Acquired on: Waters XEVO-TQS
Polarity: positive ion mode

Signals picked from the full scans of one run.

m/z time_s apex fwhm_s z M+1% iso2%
180.506 966 2.6e6 47 - - -
119.638 966 2.6e6 32 - - -
514.293 970 6.5e6 25 - - -
421.550 970 5.9e6 109 - - -
252.960 970 3.8e6 90 - - -
434.863 970 3.6e6 44 - - -
146.712 970 3.5e6 41 - - -
367.913 970 3.5e6 32 - - -
252.512 970 3.3e6 38 - - -
368.425 970 2.8e6 38 - - -
395.244 973 6.1e6 55 - - -
161.561 973 5.3e6 83 - - -
250.592 973 4.8e6 90 - - -
162.201 973 4.7e6 90 - - -
250.784 973 4.5e6 106 - - -
252.704 973 4.4e6 93 - - -
252.640 973 4.3e6 77 - - -
422.510 973 3.5e6 13 - - -
167.257 973 3.4e6 35 - - -
434.799 973 3.1e6 13 - - -
146.840 973 2.6e6 38 - - -
421.678 976 7.5e6 121 - - -
514.421 976 5.7e6 35 - - -
161.497 976 4.6e6 55 - - -
422.382 976 4.5e6 121 - - -
395.308 976 4.2e6 44 - - -
178.522 979 7.9e6 90 - - -
179.290 979 6.8e6 93 - - -
178.458 979 6.7e6 106 - - -
252.576 979 5.1e6 57 - - -
163.673 979 3.7e6 51 - - -
264.801 979 3.2e6 25 - - -
267.489 979 2.9e6 32 - - -
161.689 982 5.4e6 96 - - -
395.180 982 4.1e6 52 - - -
120.086 982 4.1e6 54 - - -
368.169 982 3.8e6 44 - - -
422.766 982 3.1e6 41 - - -
162.073 985 5.7e6 96 - - -
181.211 985 4.5e6 71 - - -
166.553 985 3.9e6 61 - - -
351.208 985 3.1e6 25 - - -
264.865 985 2.8e6 41 - - -
179.354 988 4.5e6 74 - - -
313.893 988 2.5e6 22 - - -
177.562 992 8.3e6 82 - - -
401.900 992 3.0e6 22 - - -
374.058 995 3.2e6 22 - - -
351.016 1001 3.2e6 47 - - -
269.602 1007 4.0e6 35 - - -
278.562 1007 3.0e6 41 - - -
794.380 1011 5.3e6 16 - - -
794.316 1011 3.3e6 16 - - -
270.114 1011 3.1e6 51 - - -
269.922 1014 4.2e6 87 - - -
178.394 1020 8.7e6 96 - - -
796.364 1020 8.4e6 22 - - -
385.707 1020 7.6e6 44 - - -
796.492 1020 7.3e6 22 - - -
358.953 1020 7.2e6 44 - - -
796.172 1020 6.5e6 19 - - -
374.762 1020 6.1e6 22 - - -
264.929 1020 5.9e6 66 - - -
822.478 1020 5.6e6 16 - - -
329.958 1020 4.9e6 35 - - -
810.189 1023 8.6e6 19 - - -
810.701 1023 8.5e6 19 - - -
810.061 1023 8.4e6 19 - - -
796.236 1023 8.1e6 22 - - -
796.428 1023 8.0e6 19 - - -
796.108 1023 8.0e6 19 - - -
181.979 1023 7.9e6 180 - - -
796.300 1023 7.9e6 25 - - -
359.081 1023 7.7e6 44 - - -
386.091 1023 7.5e6 54 - - -
796.044 1023 7.4e6 25 - - -
796.620 1023 7.2e6 16 - - -
385.835 1023 7.1e6 60 - - -
810.765 1023 6.5e6 19 - - -
822.222 1023 6.4e6 16 - - -
809.997 1023 6.3e6 16 - - -
386.219 1023 6.0e6 54 - - -
385.579 1023 5.9e6 41 - - -
385.643 1023 5.8e6 57 - - -
401.708 1023 5.7e6 41 - - -
822.414 1023 5.6e6 22 - - -
386.283 1023 5.6e6 13 - - -
795.980 1023 5.5e6 19 - - -
231.134 1023 5.5e6 19 - - -
374.826 1023 5.4e6 35 - - -
230.750 1023 5.3e6 25 - - -
402.156 1023 5.3e6 41 - - -
345.000 1023 5.2e6 19 - - -
230.878 1023 5.1e6 38 - - -
350.824 1023 4.5e6 66 - - -
810.445 1026 8.8e6 22 - - -
810.125 1026 8.7e6 22 - - -
810.573 1026 8.1e6 19 - - -
330.790 1026 8.1e6 70 - - -
315.045 1026 7.6e6 60 - - -
